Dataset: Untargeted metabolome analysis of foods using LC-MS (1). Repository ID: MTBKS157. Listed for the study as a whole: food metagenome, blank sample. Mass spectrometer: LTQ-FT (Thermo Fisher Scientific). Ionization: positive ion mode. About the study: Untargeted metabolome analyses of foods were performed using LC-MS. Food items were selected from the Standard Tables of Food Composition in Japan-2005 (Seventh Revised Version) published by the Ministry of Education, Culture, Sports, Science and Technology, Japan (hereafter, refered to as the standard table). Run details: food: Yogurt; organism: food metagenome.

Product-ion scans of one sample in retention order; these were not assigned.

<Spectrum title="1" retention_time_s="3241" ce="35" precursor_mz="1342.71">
<mz>720.4662 749.5187 916.4960 1311.3029</mz>
<intensity>32 28 44 100</intensity>
</Spectrum>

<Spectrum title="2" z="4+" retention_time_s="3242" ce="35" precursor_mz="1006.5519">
<mz>978.5615 1861.4359 1899.8153 1913.1340 1921.5597 1924.5199 1946.1949 1947.7308 1953.8168 1959.2385 1971.3357 1973.4690 1975.2156 1979.2288 1991.7738 1993.8577 1994.6710 1998.0569</mz>
<intensity>4 5 4 6 5 12 5 6 6 9 4 8 94 74 100 7 5 6</intensity>
</Spectrum>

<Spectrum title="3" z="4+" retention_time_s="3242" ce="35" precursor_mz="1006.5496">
<mz>1898.8821 1910.4913 1916.7980 1921.4525 1928.2506 1945.8873 1948.2386 1968.6261 1975.2657 1980.3424 1981.7814 1986.3153 1987.6429 1989.9430 1990.7888 1996.1781 1997.0414 1997.9059 1999.9232</mz>
<intensity>5 12 7 10 4 9 5 11 23 5 5 5 31 26 33 8 100 6 15</intensity>
</Spectrum>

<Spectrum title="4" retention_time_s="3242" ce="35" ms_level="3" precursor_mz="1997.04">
<mz>1893.4800 1897.4675 1914.4380 1928.9036 1932.0676 1937.9470 1941.2617 1950.4929 1959.0872 1959.9844 1962.7126 1963.9604 1964.6750 1968.8865 1973.8035 1978.3384 1979.4551 1980.9749 1986.7878 1989.2722 1990.1228 1995.0161</mz>
<intensity>16 9 80 6 7 15 11 32 100 65 9 8 21 35 9 75 33 17 22 39 13 16</intensity>
</Spectrum>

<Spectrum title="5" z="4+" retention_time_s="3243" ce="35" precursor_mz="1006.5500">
<mz>1896.8771 1906.9972 1923.2604 1930.1759 1936.2423 1937.6996 1953.9828 1957.6747 1959.0160 1963.1295 1965.1194 1971.0129 1972.0109 1974.1692 1976.7692 1982.7810 1983.6141 1985.0822 1991.0253 1991.7108 1992.6857 1998.1399</mz>
<intensity>18 15 6 12 8 7 5 7 11 6 8 11 48 6 4 13 100 6 5 10 65 7</intensity>
</Spectrum>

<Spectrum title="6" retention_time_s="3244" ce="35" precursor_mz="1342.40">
<mz>659.5858 930.8120 1095.4095 1125.5219 1148.9408 1172.0668 1232.6565 1243.8485 1281.6230 1282.8501 1298.5959 1314.6011 1324.9314</mz>
<intensity>51 32 8 13 13 100 28 61 28 43 35 75 20</intensity>
</Spectrum>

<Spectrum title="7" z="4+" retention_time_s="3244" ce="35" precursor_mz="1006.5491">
<mz>337.1111 951.7640 1857.5438 1866.5154 1877.9972 1896.4557 1911.3903 1913.8033 1920.8801 1923.2279 1960.9410 1965.2675 1967.8312 1972.1254 1975.2255 1977.4060 1978.6508 1987.6486 1990.0907 1993.8763 1994.5873 1996.6085</mz>
<intensity>4 10 4 9 6 7 44 15 11 7 5 5 45 10 19 12 11 38 14 6 5 100</intensity>
</Spectrum>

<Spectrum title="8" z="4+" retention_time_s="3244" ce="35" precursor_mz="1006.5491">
<mz>583.5154 682.5902 908.2203 964.8481 979.5823 989.7737 1047.4705 1848.4928 1922.8773 1928.4036 1938.3243 1945.0809 1967.2458 1969.1224 1971.7498 1977.1208 1978.6721 1981.4823 1988.7479 1991.2712 1996.7523 1998.1681</mz>
<intensity>27 27 18 26 19 17 22 59 26 88 80 66 41 17 19 55 44 100 32 75 17 34</intensity>
</Spectrum>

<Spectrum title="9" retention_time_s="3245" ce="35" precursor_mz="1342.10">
<mz>563.7141 612.5566 719.1422 871.2864 1031.5765 1097.7739 1228.8431 1256.5588 1293.6357 1324.8945</mz>
<intensity>45 35 100 58 16 38 72 69 20 20</intensity>
</Spectrum>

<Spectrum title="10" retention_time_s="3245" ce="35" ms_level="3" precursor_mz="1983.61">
<mz>1829.1206 1833.3962 1853.8630 1876.3755 1920.4741 1922.4775 1938.4045 1939.2886 1940.2527 1941.9817 1945.2903 1951.4592 1958.8723 1960.0945 1962.6936 1964.7585 1969.4443 1974.0725 1976.2498 1978.2720 1978.8918 1981.0808</mz>
<intensity>14 11 100 13 46 10 19 40 60 18 81 9 20 13 42 13 84 19 57 10 19 9</intensity>
</Spectrum>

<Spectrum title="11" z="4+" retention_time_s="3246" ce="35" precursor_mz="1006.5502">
<mz>793.5697 979.5574 1812.8998 1830.0149 1870.5183 1884.8391 1928.6366 1951.4220 1954.8495 1955.6334 1963.2828 1975.4491 1977.3473 1979.6305 1985.1370 1986.1210 1990.3741 1990.9890 1992.4615 1994.0255 1995.1833 1999.8793</mz>
<intensity>19 19 24 25 21 44 45 100 66 26 25 32 33 19 77 24 83 32 55 23 49 23</intensity>
</Spectrum>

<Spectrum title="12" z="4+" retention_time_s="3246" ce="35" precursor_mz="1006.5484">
<mz>989.6554 1873.4969 1907.5511 1912.0061 1936.0892 1938.7351 1942.2361 1948.5790 1957.0079 1958.0543 1959.3881 1966.6780 1968.3966 1969.4406 1974.5848 1980.4564 1983.3744 1984.0243 1988.4163 1989.0890 1994.3407 1997.8627</mz>
<intensity>5 7 10 4 5 4 6 15 79 4 9 4 7 11 6 100 65 55 14 37 63 16</intensity>
</Spectrum>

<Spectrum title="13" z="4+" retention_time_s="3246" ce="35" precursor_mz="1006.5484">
<mz>583.3768 990.7485 1918.7125 1929.5399 1946.1742 1948.8961 1951.0549 1964.2292 1968.3092 1972.0276 1974.0299 1978.8766 1983.3893 1984.8524 1985.6161 1992.1383 1999.3313 1999.9613</mz>
<intensity>9 4 7 21 8 9 15 37 5 100 5 9 5 39 5 7 8 47</intensity>
</Spectrum>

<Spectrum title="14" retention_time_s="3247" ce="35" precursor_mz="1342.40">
<mz>522.4777 674.4372 847.3997 1042.3871 1105.1050 1323.9380 1325.7056</mz>
<intensity>11 34 32 50 13 100 34</intensity>
</Spectrum>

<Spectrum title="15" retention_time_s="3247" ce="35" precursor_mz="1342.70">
<mz>596.1926 716.6069 859.9832 875.5662 902.9546 1032.3575 1067.5546 1089.5245 1098.5691 1272.2400 1280.4922 1319.0223 1324.5315 1325.3267</mz>
<intensity>20 45 6 21 20 34 27 58 35 17 100 26 56 22</intensity>
</Spectrum>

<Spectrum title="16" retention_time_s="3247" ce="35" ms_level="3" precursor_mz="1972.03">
<mz>1788.9143 1844.8035 1858.2627 1898.0542 1903.7000 1912.0208 1915.2075 1930.2263 1931.8342 1932.5579 1942.2390 1953.7839 1956.2126 1958.4661 1967.8645 1969.1929</mz>
<intensity>9 7 9 14 5 100 10 5 12 11 5 8 11 11 7 10</intensity>
</Spectrum>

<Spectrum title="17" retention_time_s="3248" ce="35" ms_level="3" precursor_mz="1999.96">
<mz>1663.9021 1719.1602 1734.4995 1850.8513 1862.3198 1900.3330 1905.0366 1920.1069 1922.1074 1935.4902 1937.8889 1939.8938 1940.5120 1946.3042 1947.9407 1955.7729 1960.5535 1966.4451 1977.2527 1979.3582 1987.9495 1992.5037</mz>
<intensity>10 11 10 18 10 11 10 21 46 10 58 21 10 100 10 9 19 26 57 48 94 42</intensity>
</Spectrum>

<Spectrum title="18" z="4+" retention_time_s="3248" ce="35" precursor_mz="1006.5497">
<mz>908.5068 962.3535 1792.5895 1854.8199 1883.0890 1901.4435 1911.2644 1933.5304 1938.4221 1942.3849 1951.3339 1957.6415 1962.4899 1966.1940 1969.9376 1971.7253 1978.9387 1981.0763 1982.7491 1983.7374 1987.1554 1999.1644</mz>
<intensity>15 11 43 22 22 26 28 23 12 30 23 12 21 23 100 31 17 21 46 72 15 32</intensity>
</Spectrum>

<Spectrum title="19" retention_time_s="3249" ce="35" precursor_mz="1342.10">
<mz>425.4514 537.5024 875.2969 1076.8176 1079.9550 1195.3894 1199.6176 1305.8094</mz>
<intensity>18 59 90 73 51 100 66 22</intensity>
</Spectrum>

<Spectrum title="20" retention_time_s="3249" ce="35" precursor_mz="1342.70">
<mz>879.6124 888.8240 962.8022 1040.6796 1056.4905 1098.7699 1131.4442 1227.6715 1244.1113 1297.0450 1314.2720 1322.9269 1325.9882</mz>
<intensity>52 37 30 33 50 16 95 29 34 100 44 24 54</intensity>
</Spectrum>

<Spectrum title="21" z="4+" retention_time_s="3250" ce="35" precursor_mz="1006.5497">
<mz>583.3067 968.2085 969.7195 989.6978 1058.8368 1743.2278 1885.9825 1904.7493 1927.5358 1938.2249 1941.7140 1943.3806 1944.5359 1948.5182 1953.1354 1958.2574 1973.1871 1977.4373 1982.6102 1983.4875 1988.5085 1995.5199</mz>
<intensity>15 34 32 25 14 10 58 11 17 15 15 32 63 39 10 11 21 100 11 47 44 58</intensity>
</Spectrum>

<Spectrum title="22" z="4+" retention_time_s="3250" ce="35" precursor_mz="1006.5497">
<mz>563.7201 935.8274 1896.4515 1930.8795 1942.5779 1945.9200 1946.9152 1947.7396 1952.1023 1958.7335 1961.6251 1970.8527 1971.8904 1972.7052 1976.9696 1978.1614 1982.4928 1985.6542 1992.9480 1993.9392 1995.3966 1999.8947</mz>
<intensity>15 16 19 25 23 51 65 28 54 74 32 34 33 16 19 34 70 21 100 38 94 43</intensity>
</Spectrum>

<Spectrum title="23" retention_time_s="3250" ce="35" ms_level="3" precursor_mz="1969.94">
<mz>1663.3132 1763.8225 1766.0891 1814.7803 1854.2249 1855.1118 1872.0303 1901.9338 1918.2161 1919.8596 1926.1267 1929.8972 1935.2046 1937.7209 1941.8862 1943.0300 1945.8250 1948.0002 1953.4377 1960.9050 1962.9653 1967.3723</mz>
<intensity>12 13 15 27 10 73 23 12 8 8 16 30 15 49 21 40 100 29 58 15 10 13</intensity>
</Spectrum>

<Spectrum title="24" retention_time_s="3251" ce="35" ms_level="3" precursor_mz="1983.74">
<mz>1909.9875 1913.3923 1931.5964 1937.3071 1941.5532 1943.2004 1945.2275 1948.0857 1949.7903 1957.5381 1958.6179 1963.2107 1965.8264 1973.9270 1974.6023 1975.8176 1976.8242</mz>
<intensity>51 7 6 22 5 6 11 4 10 6 11 51 4 5 100 33 6</intensity>
</Spectrum>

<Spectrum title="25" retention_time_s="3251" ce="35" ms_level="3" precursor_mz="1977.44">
<mz>1907.7610 1933.3616 1944.1809 1945.9502 1954.6763 1968.0613 1972.2615</mz>
<intensity>31 5 57 100 21 7 9</intensity>
</Spectrum>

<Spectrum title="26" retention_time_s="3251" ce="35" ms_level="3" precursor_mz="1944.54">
<mz>794.9724 1466.7141 1818.8586 1829.0884 1848.9932 1852.9048 1855.2637 1860.0027 1861.5940 1862.9280 1899.3030 1901.3015 1902.8772 1911.3328 1921.3398 1923.8430 1928.5063 1934.1667 1937.5806 1938.3037 1939.5991 1942.2454</mz>
<intensity>14 33 18 13 97 30 32 37 100 15 33 44 19 17 14 57 46 17 32 37 22 46</intensity>
</Spectrum>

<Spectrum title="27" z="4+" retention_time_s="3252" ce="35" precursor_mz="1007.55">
<mz>583.4191 908.7202 967.8873 968.8790 969.6887 989.7969 1057.6094 1184.5234 1818.0670 1890.2922 1892.7174 1899.0520 1906.9789 1955.7229 1960.0857 1963.5050 1973.0194 1973.6837 1974.7931 1984.9830 1985.9696 1999.2043</mz>
<intensity>24 26 30 89 59 68 22 24 56 18 35 25 100 17 56 32 73 95 23 20 88 35</intensity>
</Spectrum>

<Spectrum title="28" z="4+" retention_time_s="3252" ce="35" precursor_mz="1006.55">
<mz>1838.5394 1852.9060 1870.5397 1917.5458 1925.4520 1926.6692 1931.2135 1933.4713 1935.6949 1946.3240 1947.4041 1960.9460 1968.1915 1970.0139 1971.8693 1976.4689 1981.0275 1985.3274 1988.4838 1994.7263 1996.1747 1999.1593</mz>
<intensity>37 20 8 39 40 12 32 8 46 20 54 100 6 12 12 29 9 20 11 17 35 61</intensity>
</Spectrum>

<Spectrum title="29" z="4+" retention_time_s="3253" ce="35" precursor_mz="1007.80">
<mz>583.5458 908.5743 965.5538 968.6316 969.8092 979.6160 990.2996 1033.7046 1057.5898 1058.6117 1184.7778 1911.0959 1930.5494 1934.9391 1936.1012 1937.2180 1978.1737 1978.8401 1981.9474 1983.8866 1985.7084 1986.7008</mz>
<intensity>8 8 11 26 24 6 26 6 10 13 5 5 5 6 6 6 12 39 6 14 100 8</intensity>
</Spectrum>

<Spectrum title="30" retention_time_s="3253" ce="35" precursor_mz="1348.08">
<mz>602.4906 717.4447 1267.8778 1303.8774 1324.9586 1329.7435</mz>
<intensity>35 7 22 25 18 100</intensity>
</Spectrum>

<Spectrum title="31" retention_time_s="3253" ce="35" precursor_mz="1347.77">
<mz>1003.8191 1067.8049 1317.7737 1318.8546</mz>
<intensity>100 100 52 95</intensity>
</Spectrum>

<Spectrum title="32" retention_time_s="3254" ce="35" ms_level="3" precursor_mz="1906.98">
<mz>527.1580 1602.2954 1672.2539 1692.6304 1742.6338 1804.3342 1816.4419 1819.5479 1835.7407 1838.0991 1845.5002 1853.6716 1856.5266 1867.8535 1876.2664 1877.0120 1888.4131 1894.2766 1897.0161 1898.7795 1902.0720 1904.5220</mz>
<intensity>6 30 5 7 6 100 6 15 6 52 9 18 9 4 6 6 11 9 6 10 9 13</intensity>
</Spectrum>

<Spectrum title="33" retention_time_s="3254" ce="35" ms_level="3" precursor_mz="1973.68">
<mz>1848.7871 1920.6064 1922.8218 1951.7014 1954.2292 1955.6086 1960.7842 1963.4133 1967.1140 1968.9312 1972.0291</mz>
<intensity>5 9 10 12 100 4 55 21 18 6 7</intensity>
</Spectrum>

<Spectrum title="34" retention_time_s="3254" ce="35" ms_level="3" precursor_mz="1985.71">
<mz>1836.7668 1865.0825 1884.7539 1910.6494 1916.8967 1936.1350 1944.6514 1946.0322 1950.0901 1954.8433 1972.2837 1976.4338 1977.8884 1981.7463</mz>
<intensity>10 19 10 10 100 43 9 23 14 4 12 47 8 52</intensity>
</Spectrum>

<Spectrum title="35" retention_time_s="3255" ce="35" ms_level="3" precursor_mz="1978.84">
<mz>1814.6199 1820.5886 1876.2424 1887.7122 1909.8154 1911.8074 1915.5781 1917.0095 1924.3484 1929.9702 1931.8137 1947.6375 1952.7937 1955.3362 1956.1399 1958.6621 1961.0032 1962.1851 1966.6140 1968.7881 1976.4082 1977.1321</mz>
<intensity>10 7 13 64 7 7 19 46 38 9 26 16 9 26 10 17 7 9 100 60 8 12</intensity>
</Spectrum>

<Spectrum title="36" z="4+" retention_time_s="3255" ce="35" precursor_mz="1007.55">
<mz>583.3864 965.1799 967.9604 969.5155 979.4467 989.7742 990.4355 1032.7593 1058.6954 1877.3552 1916.1078 1919.2922 1923.3278 1944.7919 1951.8009 1967.3293 1974.1027 1974.8092 1983.8732 1985.5017 1995.9652 1997.8458</mz>
<intensity>39 23 20 100 19 22 41 22 33 54 33 40 31 22 55 19 30 27 94 50 29 51</intensity>
</Spectrum>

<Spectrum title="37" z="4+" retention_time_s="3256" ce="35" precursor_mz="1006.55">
<mz>881.2616 934.5986 979.3644 988.6167 1865.7504 1878.4423 1898.5956 1912.9652 1917.3778 1923.9164 1949.1194 1950.5009 1968.6481 1970.4446 1973.8807 1974.8129 1977.8333 1987.2893 1989.6096 1996.2737 1997.2562 1999.2928</mz>
<intensity>9 5 9 6 37 8 14 8 19 9 11 11 23 9 8 43 47 100 44 11 7 24</intensity>
</Spectrum>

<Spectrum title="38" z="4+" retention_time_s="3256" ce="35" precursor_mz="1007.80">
<mz>583.3591 908.4728 956.9606 968.3799 969.6128 970.4247 989.8854 990.6692 1032.6907 1033.6803 1057.5305 1058.7273 1184.5515 1483.0834 1484.4446 1953.1554 1958.9611 1961.6300 1982.9241 1984.4027 1996.0177 1999.7257</mz>
<intensity>10 12 9 67 100 12 60 19 15 8 18 13 9 7 27 8 9 17 14 10 15 36</intensity>
</Spectrum>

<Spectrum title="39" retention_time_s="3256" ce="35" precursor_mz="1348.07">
<mz>377.7050 654.5988 852.0654 854.3207 1064.7845 1109.7463 1290.6573 1297.7292 1313.5410 1330.0240</mz>
<intensity>10 5 8 14 22 9 31 25 43 100</intensity>
</Spectrum>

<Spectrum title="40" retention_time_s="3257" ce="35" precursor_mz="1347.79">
<mz>670.2085 849.6464 1057.8777 1293.3447 1316.8184 1329.9514</mz>
<intensity>83 97 57 100 45 36</intensity>
</Spectrum>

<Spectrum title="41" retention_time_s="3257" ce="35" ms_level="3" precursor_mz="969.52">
<mz>679.5359 819.6639</mz>
<intensity>32 100</intensity>
</Spectrum>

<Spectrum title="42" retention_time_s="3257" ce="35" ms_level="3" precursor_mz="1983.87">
<mz>1854.3877 1859.0962 1867.2725 1870.4128 1891.7344 1917.9478 1933.4863 1939.1023 1941.1333 1941.9473 1945.2976 1954.0037 1956.4583 1957.2117 1957.8708 1960.4397 1962.8584 1967.2241 1968.1987 1970.2207 1974.5715 1980.3428</mz>
<intensity>6 6 18 23 6 32 11 11 11 11 56 9 10 10 12 24 43 7 57 100 7 14</intensity>
</Spectrum>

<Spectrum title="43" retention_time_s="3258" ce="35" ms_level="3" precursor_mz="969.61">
<mz>453.5451 462.8940 487.2672 506.9780 550.3938 611.3621 615.0316 677.3242 677.9987 707.6541 708.4354 737.4493 738.1352 762.7193 820.1206 843.5821 862.6281 864.4621</mz>
<intensity>16 9 16 87 24 33 88 37 12 23 100 53 87 48 28 64 53 52</intensity>
</Spectrum>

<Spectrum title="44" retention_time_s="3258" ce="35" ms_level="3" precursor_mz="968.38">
<mz>356.5829 453.4820 528.3643 550.5451 707.3132 819.2938</mz>
<intensity>48 100 34 39 43 13</intensity>
</Spectrum>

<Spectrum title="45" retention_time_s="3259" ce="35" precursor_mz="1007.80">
<mz>583.4331 697.1937 798.4092 908.7294 923.9896 933.9053 942.4336 956.6587 957.4136 965.9084 968.3512 969.4248 970.1857 973.9918 979.7098 990.1523 991.1216</mz>
<intensity>11 4 6 14 4 4 6 7 9 5 63 100 76 6 4 63 4</intensity>
</Spectrum>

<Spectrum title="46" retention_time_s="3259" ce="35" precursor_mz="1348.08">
<mz>600.4876 723.7442 823.8207 907.6519 935.5901 1060.6796 1275.5698 1276.9285</mz>
<intensity>34 62 89 38 16 73 100 44</intensity>
</Spectrum>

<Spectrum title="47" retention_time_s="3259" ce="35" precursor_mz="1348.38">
<mz>758.4767 1182.5876 1241.1320</mz>
<intensity>87 100 11</intensity>
</Spectrum>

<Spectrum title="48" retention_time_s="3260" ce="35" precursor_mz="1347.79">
<mz>643.5391 719.3406 1225.6675 1328.9987</mz>
<intensity>100 33 27 28</intensity>
</Spectrum>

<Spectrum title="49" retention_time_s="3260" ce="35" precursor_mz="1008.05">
<mz>583.5283 809.5388 908.4966 909.5115 933.4064 936.2200 945.2639 956.7107 959.4097 960.1709 965.2585 968.4314 969.3843 970.1239 971.0610 971.9561 979.5072 983.9196 989.5863 990.2194 991.0422</mz>
<intensity>10 6 12 8 5 4 9 7 5 6 6 64 100 52 9 10 7 6 11 51 14</intensity>
</Spectrum>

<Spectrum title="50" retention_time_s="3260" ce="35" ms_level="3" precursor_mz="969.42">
<mz>407.1351 454.4477 463.1741 565.1973 577.9531 609.3712 665.4664 689.4460 707.9984 736.9686 737.8620 805.4442 811.2280 819.0881 819.8708 831.3561 865.0930 865.7220 869.3996 890.2216 936.6160</mz>
<intensity>15 42 12 31 13 13 9 12 33 100 22 45 15 75 32 24 59 52 38 7 21</intensity>
</Spectrum>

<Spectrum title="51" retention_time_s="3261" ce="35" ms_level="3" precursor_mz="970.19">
<mz>557.5949</mz>
<intensity>100</intensity>
</Spectrum>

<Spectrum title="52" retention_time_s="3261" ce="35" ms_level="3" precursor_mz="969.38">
<mz>300.4163 331.7399 364.9467 417.0146 454.3740 463.2417 526.3889 581.2249 708.1429 737.3748 755.8177 759.4210 777.5342 787.5773 819.1207 821.8793 864.7950 865.4892 869.6636 910.6202 917.6260 951.4431</mz>
<intensity>50 8 17 9 64 66 30 62 46 50 80 15 29 74 24 44 21 100 76 30 14 12</intensity>
</Spectrum>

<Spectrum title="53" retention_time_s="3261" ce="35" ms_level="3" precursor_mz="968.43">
<mz>377.1611 382.1411</mz>
<intensity>100 82</intensity>
</Spectrum>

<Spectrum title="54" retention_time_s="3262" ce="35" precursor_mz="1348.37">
<mz>669.8826 673.3599 1023.2843 1112.9807 1215.2860 1329.8500</mz>
<intensity>42 67 16 100 23 81</intensity>
</Spectrum>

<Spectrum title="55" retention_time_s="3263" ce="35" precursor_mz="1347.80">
<mz>411.1524 585.4729 858.3082 1066.8916 1159.7228 1170.4125 1312.4232 1313.9470</mz>
<intensity>25 32 56 38 26 19 100 33</intensity>
</Spectrum>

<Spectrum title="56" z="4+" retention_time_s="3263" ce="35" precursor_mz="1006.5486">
<mz>583.4308 908.6256 967.8365 968.5139 969.3013 970.0006 990.1897 1032.5964 1033.6849 1057.5679 1058.5477 1259.9900 1483.8314 1484.7543 1935.4386 1938.4237 1962.1688 1965.8020 1971.4973 1972.1010 1993.2413 1995.4635</mz>
<intensity>17 20 22 60 66 100 93 18 18 18 14 13 11 22 17 42 27 28 16 26 13 23</intensity>
</Spectrum>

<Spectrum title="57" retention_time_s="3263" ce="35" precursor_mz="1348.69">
<mz>500.3221 831.0224 1137.5282 1145.6650 1148.6659 1171.8896 1180.8208 1231.2512 1319.0383 1330.6453 1333.7946</mz>
<intensity>67 16 20 45 32 100 18 84 39 12 84</intensity>
</Spectrum>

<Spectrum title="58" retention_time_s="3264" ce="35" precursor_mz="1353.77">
<mz>626.5116 867.3926 918.7087 1051.8176 1207.9773 1251.0698 1254.9668 1266.2852 1287.4504</mz>
<intensity>12 20 9 42 57 36 15 100 29</intensity>
</Spectrum>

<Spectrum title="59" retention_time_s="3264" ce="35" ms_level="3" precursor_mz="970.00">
<mz>326.4108 340.4224 454.3547 616.7020 707.6636 738.6213 835.4962 908.7006 909.5693 913.0386 923.4800</mz>
<intensity>100 55 16 12 47 81 43 40 61 91 47</intensity>
</Spectrum>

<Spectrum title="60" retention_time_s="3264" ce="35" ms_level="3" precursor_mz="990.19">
<mz>455.5997 637.0284 680.5985 780.4116 864.6869 891.4744 962.6885 968.5382</mz>
<intensity>14 32 56 32 28 55 15 100</intensity>
</Spectrum>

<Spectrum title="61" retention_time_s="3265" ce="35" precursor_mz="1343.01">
<mz>452.2444 703.3116 816.7069 916.6671 988.5403 989.3263 1032.5774 1057.7451 1059.0409 1066.3837 1098.3650 1169.6337 1176.2639 1236.3906 1256.9380 1263.0042 1278.0637 1281.7251 1304.0923 1310.3260 1315.1311</mz>
<intensity>29 17 52 12 91 72 15 14 28 17 68 37 41 7 47 30 38 9 16 100 13</intensity>
</Spectrum>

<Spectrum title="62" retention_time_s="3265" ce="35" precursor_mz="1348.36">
<mz>992.4948 1077.7316 1136.8245 1172.4661 1195.8323 1235.7523 1303.9790 1329.9766</mz>
<intensity>6 13 5 43 42 11 24 100</intensity>
</Spectrum>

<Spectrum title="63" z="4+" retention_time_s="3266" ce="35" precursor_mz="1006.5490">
<mz>583.4226 968.5050 969.2878 969.9963 971.1140 989.5908 990.3696 1032.8706 1033.7874 1057.7058 1058.6481 1184.5098 1916.9581 1946.6864 1952.0045 1957.2992 1962.9543 1965.4628 1972.3861 1994.0023 1994.9132 1998.0476</mz>
<intensity>20 87 29 100 15 22 52 16 19 24 24 20 50 23 72 50 27 17 48 20 59 84</intensity>
</Spectrum>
